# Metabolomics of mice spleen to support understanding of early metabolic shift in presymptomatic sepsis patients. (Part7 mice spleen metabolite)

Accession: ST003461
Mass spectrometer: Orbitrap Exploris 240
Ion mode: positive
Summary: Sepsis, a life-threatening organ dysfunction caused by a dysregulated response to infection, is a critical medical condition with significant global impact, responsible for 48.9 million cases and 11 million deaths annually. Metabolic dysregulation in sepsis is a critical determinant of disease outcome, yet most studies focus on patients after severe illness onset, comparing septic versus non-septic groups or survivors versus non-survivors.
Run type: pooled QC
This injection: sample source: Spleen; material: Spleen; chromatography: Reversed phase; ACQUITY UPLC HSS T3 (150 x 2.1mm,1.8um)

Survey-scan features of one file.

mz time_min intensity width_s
483.257 5.99 5.7e5 3
405.680 5.99 3.9e5 3
658.341 5.99 3.3e5 3
225.121 6.01 2.0e6 3
362.164 6.01 1.7e6 3
255.131 6.01 1.2e6 3
507.269 6.01 1.1e6 3
256.175 6.01 7.6e5 3
120.065 6.01 6.2e5 3
215.139 6.01 5.9e5 4
133.086 6.01 5.5e5 3
458.746 6.01 4.9e5 3
415.219 6.01 4.3e5 3
613.702 6.01 3.9e5 2
645.393 6.01 3.7e5 3
723.322 6.01 3.6e5 3
229.118 6.02 1.4e6 3
274.212 6.02 1.1e6 3
646.716 6.02 9.2e5 3
595.016 6.02 7.0e5 3
371.265 6.02 6.9e5 3
269.096 6.02 6.0e5 3
289.116 6.02 4.6e5 2
359.229 6.02 4.4e5 3
251.106 6.02 4.0e5 3
469.265 6.02 3.9e5 3
212.092 6.02 3.2e5 3
282.142 6.02 2.8e5 3
219.134 6.03 2.5e6 3
708.404 6.03 1.8e6 3
576.009 6.03 1.6e6 2
269.111 6.03 1.5e6 3
302.207 6.03 1.4e6 3
201.123 6.03 1.0e6 3
334.140 6.03 9.2e5 3
521.553 6.03 7.3e5 3
304.187 6.03 6.9e5 3
521.302 6.03 6.4e5 3
347.054 6.03 3.7e5 3
712.401 6.03 3.5e5 3
187.108 6.03 3.3e5 6
324.189 6.03 3.3e5 4
241.116 6.03 3.2e5 3
877.442 6.03 3.0e5 2
221.095 6.04 8.0e5 3
744.087 6.04 7.9e5 3
293.117 6.04 7.6e5 3
345.213 6.04 7.3e5 3
581.869 6.04 5.0e5 2
373.244 6.04 4.0e5 4
391.730 6.04 3.4e5 3
653.796 6.04 3.0e5 4
104.053 6.05 1.1e6 3
296.158 6.05 1.1e6 3
310.140 6.05 8.9e5 3
661.359 6.05 5.6e5 3
502.323 6.05 3.7e5 3
368.229 6.05 3.7e5 3
398.719 6.05 3.4e5 5
488.320 6.05 3.1e5 3
437.276 6.05 3.1e5 3
604.365 6.05 2.8e5 3
677.829 6.05 2.8e5 2
257.093 6.06 2.3e6 3
292.133 6.06 1.9e6 3
596.775 6.06 1.4e6 3
218.085 6.06 1.2e6 3
681.405 6.06 1.2e6 3
410.227 6.06 1.1e6 3
654.358 6.06 8.2e5 3
189.106 6.06 8.1e5 3
641.361 6.06 7.5e5 3
499.785 6.06 7.3e5 3
282.120 6.06 4.5e5 3
172.079 6.06 3.8e5 3
321.184 6.06 3.1e5 3
377.714 6.06 2.9e5 3
275.100 6.07 2.3e6 3
516.777 6.07 2.1e6 3
491.260 6.07 2.1e6 3
633.359 6.07 2.1e6 3
350.171 6.07 1.3e6 5
260.160 6.07 1.1e6 3
166.086 6.07 9.4e5 3
456.767 6.07 7.1e5 3
292.171 6.07 6.9e5 2
652.366 6.07 6.8e5 3
583.335 6.07 5.8e5 3
643.339 6.07 5.4e5 3
629.368 6.07 5.0e5 3
242.150 6.07 3.8e5 3
686.360 6.07 3.6e5 4
207.113 6.07 3.4e5 3
346.197 6.07 3.3e5 3
372.154 6.07 3.1e5 3
376.725 6.07 3.0e5 3
700.069 6.08 2.1e6 5
302.219 6.08 1.9e6 3
543.387 6.08 1.7e6 3
675.727 6.08 1.0e6 3
413.240 6.08 8.6e5 3
638.031 6.08 8.5e5 3
407.265 6.08 8.1e5 5
435.271 6.08 8.0e5 3
546.304 6.08 6.3e5 3
694.376 6.08 6.0e5 3
606.877 6.08 6.0e5 3
344.182 6.08 5.2e5 3
817.947 6.08 5.1e5 3
331.197 6.08 3.6e5 3
525.554 6.08 3.6e5 4
135.102 6.08 3.0e5 7
302.111 6.09 2.6e6 3
263.103 6.09 1.3e6 3
371.229 6.09 9.8e5 4
347.208 6.09 8.7e5 3
464.303 6.09 4.6e5 3
507.297 6.09 3.2e5 3
580.683 6.09 2.9e5 3
378.202 6.10 1.8e6 6
603.574 6.10 1.7e6 3
599.391 6.10 1.2e6 4
419.251 6.10 1.1e6 3
603.323 6.10 1.1e6 3
532.253 6.10 1.1e6 3
804.095 6.10 1.1e6 3
300.199 6.10 9.6e5 3
116.071 6.10 9.5e5 16
743.372 6.10 9.2e5 3
318.148 6.10 7.5e5 4
584.304 6.10 5.3e5 3
430.266 6.10 3.9e5 3
405.727 6.10 3.2e5 4
279.080 6.10 3.2e5 3
400.184 6.10 3.0e5 4
354.200 6.12 2.7e6 3
359.265 6.12 2.7e6 3
213.160 6.12 2.4e6 3
420.911 6.12 2.3e6 3
247.165 6.12 1.9e6 3
314.207 6.12 9.7e5 5
560.366 6.12 9.0e5 3
758.407 6.12 8.3e5 3
277.118 6.12 7.9e5 3
316.127 6.12 6.3e5 3
597.330 6.12 5.6e5 3
604.075 6.12 4.8e5 3
545.623 6.12 4.6e5 3
435.224 6.12 4.5e5 3
539.313 6.12 4.3e5 3
185.165 6.12 3.7e5 6
416.250 6.12 3.3e5 4
449.261 6.12 3.2e5 3
699.405 6.13 2.0e6 3
261.144 6.13 1.7e6 3
524.806 6.13 1.1e6 3
525.056 6.13 1.1e6 3
892.518 6.13 7.5e5 3
375.214 6.13 7.4e5 3
313.186 6.13 6.7e5 4
892.316 6.13 6.3e5 3
892.717 6.13 5.3e5 3
743.933 6.13 5.3e5 3
487.324 6.13 4.7e5 3
498.741 6.13 4.6e5 3
322.176 6.13 4.3e5 3
744.266 6.13 3.5e5 3
743.765 6.13 3.4e5 3
223.108 6.14 2.7e6 3
310.140 6.14 1.5e6 3
666.382 6.14 1.4e6 3
225.121 6.14 6.7e5 5
285.124 6.14 6.5e5 3
69.070 6.14 4.4e5 3
625.366 6.14 4.1e5 3
357.213 6.14 3.8e5 13
551.804 6.14 3.3e5 4
892.918 6.14 3.1e5 3
579.275 6.15 2.5e6 3
276.134 6.15 2.0e6 3
640.839 6.15 1.2e6 3
132.102 6.15 1.0e6 4
283.176 6.15 8.3e5 3
247.129 6.15 6.2e5 3
515.330 6.15 5.4e5 3
707.737 6.15 4.8e5 3
171.113 6.15 3.2e5 7
359.229 6.15 3.1e5 3
387.271 6.16 2.7e6 3
374.169 6.16 2.7e6 3
159.065 6.16 2.3e6 4
284.100 6.16 1.9e6 3
492.281 6.16 1.3e6 3
441.227 6.16 1.2e6 3
227.079 6.16 9.7e5 3
580.334 6.16 8.8e5 3
159.092 6.16 8.7e5 3
613.298 6.16 7.4e5 5
414.236 6.16 7.3e5 3
602.333 6.16 6.7e5 3
507.243 6.16 6.3e5 3
415.303 6.16 4.1e5 3
305.022 6.16 3.9e5 3
661.337 6.16 3.7e5 3
314.181 6.16 3.6e5 3
593.330 6.16 3.6e5 3
405.251 6.16 3.2e5 6
401.239 6.16 3.0e5 4
566.568 6.17 2.9e6 3
566.317 6.17 2.7e6 3
714.451 6.17 2.6e6 3
295.165 6.17 2.4e6 3
773.761 6.17 2.1e6 3
580.823 6.17 1.7e6 3
253.152 6.17 1.7e6 3
461.333 6.17 1.5e6 3
580.573 6.17 1.4e6 3
373.245 6.17 9.5e5 3
368.229 6.17 8.2e5 3
357.729 6.17 8.1e5 3
567.070 6.17 8.1e5 3
130.086 6.17 7.5e5 3
72.081 6.17 6.4e5 3
671.351 6.17 6.3e5 3
459.318 6.17 6.1e5 4
916.528 6.17 5.6e5 4
716.740 6.17 5.5e5 2
916.729 6.17 5.5e5 3
251.137 6.17 5.1e5 15
581.325 6.17 4.6e5 3
336.179 6.17 4.5e5 3
916.930 6.17 4.2e5 3
456.743 6.17 3.6e5 3
475.245 6.17 3.3e5 3
694.383 6.17 3.0e5 3
324.155 6.18 1.8e6 3
570.072 6.18 1.3e6 3
358.198 6.18 9.3e5 3
498.242 6.18 9.3e5 3
455.240 6.18 8.9e5 3
117.055 6.18 8.8e5 4
392.714 6.18 8.5e5 3
528.245 6.18 7.7e5 3
759.426 6.18 7.3e5 3
290.171 6.18 6.5e5 3
312.153 6.18 5.7e5 3
507.267 6.18 5.5e5 5
477.328 6.18 5.4e5 3
584.076 6.18 5.3e5 3
779.103 6.18 4.3e5 3
415.711 6.18 3.8e5 3
710.098 6.18 3.7e5 3
693.061 6.18 3.7e5 3
134.081 6.18 3.6e5 2
587.261 6.18 2.9e5 3
192.069 6.19 2.0e6 3
426.235 6.19 1.9e6 3
144.065 6.19 1.4e6 3
906.830 6.19 8.7e5 3
174.058 6.19 8.6e5 3
414.214 6.19 8.5e5 3
648.025 6.19 8.1e5 3
185.128 6.19 7.6e5 3
468.269 6.19 7.2e5 3
150.058 6.19 6.2e5 3
451.217 6.19 5.6e5 3
680.370 6.19 5.2e5 3
497.297 6.19 4.3e5 3
375.223 6.19 3.9e5 5
680.124 6.19 3.7e5 3
215.139 6.19 3.5e5 7
209.138 6.19 3.5e5 3
326.207 6.19 2.9e5 4
446.232 6.20 2.2e6 3
259.105 6.20 2.1e6 3
649.345 6.20 1.8e6 3
316.127 6.20 1.7e6 3
473.240 6.20 1.2e6 2
401.203 6.20 1.1e6 3
249.123 6.20 7.1e5 3
260.160 6.20 7.0e5 4
973.514 6.20 6.3e5 3
120.081 6.20 5.9e5 5
191.118 6.20 5.4e5 3
282.142 6.20 4.5e5 5
444.318 6.20 3.2e5 3
551.240 6.20 3.0e5 3
728.749 6.20 2.8e5 3
87.100 6.21 2.2e6 3
379.877 6.21 2.2e6 3
243.134 6.21 1.5e6 3
261.144 6.21 1.1e6 3
296.158 6.21 1.1e6 7
431.706 6.21 1.1e6 3
752.454 6.21 9.2e5 3
402.234 6.21 8.5e5 3
450.234 6.21 7.8e5 3
472.324 6.21 7.4e5 4
168.099 6.21 6.6e5 3
572.312 6.21 6.3e5 3
580.303 6.21 6.2e5 3
387.297 6.21 5.8e5 5
603.783 6.21 5.7e5 2
499.324 6.21 5.2e5 3
705.324 6.21 5.1e5 2
424.217 6.21 4.6e5 3
472.217 6.21 4.1e5 3
147.115 6.21 4.1e5 3
143.082 6.21 4.0e5 3
613.583 6.21 3.9e5 3
318.166 6.21 3.7e5 3
430.302 6.21 3.6e5 3
704.823 6.21 3.4e5 3
501.972 6.22 2.3e6 3
534.290 6.22 2.2e6 3
800.932 6.22 1.8e6 3
599.390 6.22 1.4e6 3
304.187 6.22 1.0e6 4
749.383 6.22 7.6e5 3
394.197 6.22 6.0e5 3
669.304 6.22 5.2e5 3
300.700 6.22 5.1e5 3
326.169 6.22 4.8e5 4
596.271 6.22 3.6e5 3
906.727 6.22 2.8e5 3
763.082 6.24 1.8e6 3
507.724 6.24 1.1e6 3
308.197 6.24 8.6e5 3
389.239 6.24 6.9e5 3
573.064 6.24 6.9e5 3
561.788 6.24 6.2e5 3
340.151 6.24 4.5e5 3
866.896 6.24 3.9e5 3
866.698 6.24 3.7e5 3
526.287 6.24 3.1e5 3
607.662 6.24 2.8e5 3
553.572 6.25 1.9e6 2
500.356 6.25 1.7e6 3
553.822 6.25 1.7e6 3
572.813 6.25 1.4e6 3
485.772 6.25 1.1e6 3
745.087 6.25 7.2e5 2
555.387 6.25 7.2e5 3
278.197 6.25 6.8e5 3
607.331 6.25 6.0e5 3
463.724 6.25 5.5e5 3
792.405 6.25 5.1e5 3
725.663 6.25 5.0e5 3
333.156 6.25 5.0e5 3
573.315 6.25 4.2e5 3
722.412 6.25 4.1e5 3
393.214 6.25 3.4e5 8
346.137 6.25 3.0e5 5
261.127 6.26 2.4e6 3
263.142 6.26 2.2e6 3
314.207 6.26 1.1e6 3
625.787 6.26 1.1e6 3
641.756 6.26 9.1e5 3
332.218 6.26 7.9e5 4
391.197 6.26 7.1e5 3
607.077 6.26 7.1e5 3
650.363 6.26 6.4e5 3
525.555 6.26 5.7e5 3
525.305 6.26 5.7e5 3
707.732 6.26 5.3e5 3
606.827 6.26 4.9e5 3
354.200 6.26 4.5e5 3
371.229 6.26 4.2e5 4
417.527 6.26 4.0e5 3
756.400 6.26 3.0e5 3
416.756 6.26 3.0e5 5
365.180 6.26 2.9e5 6
492.779 6.27 2.7e6 3
538.962 6.27 1.4e6 3
408.685 6.27 1.4e6 2
523.293 6.27 1.2e6 3
761.438 6.27 1.1e6 3
185.128 6.27 9.2e5 3
343.198 6.27 9.0e5 4
239.137 6.27 7.3e5 3
460.313 6.27 6.9e5 3
494.797 6.27 5.5e5 3
705.410 6.27 5.4e5 5
593.338 6.27 5.0e5 4
808.441 6.27 4.9e5 3
560.322 6.27 4.5e5 3
541.804 6.27 3.5e5 4
762.093 6.28 2.2e6 3
484.259 6.28 2.0e6 3
484.760 6.28 2.0e6 3
246.170 6.28 1.3e6 3
470.782 6.28 1.2e6 3
804.442 6.28 1.1e6 3
729.081 6.28 9.1e5 3
705.077 6.28 8.6e5 3
571.822 6.28 7.7e5 3
297.144 6.28 7.6e5 3
572.071 6.28 7.6e5 3
520.252 6.28 7.4e5 3
566.076 6.28 7.2e5 3
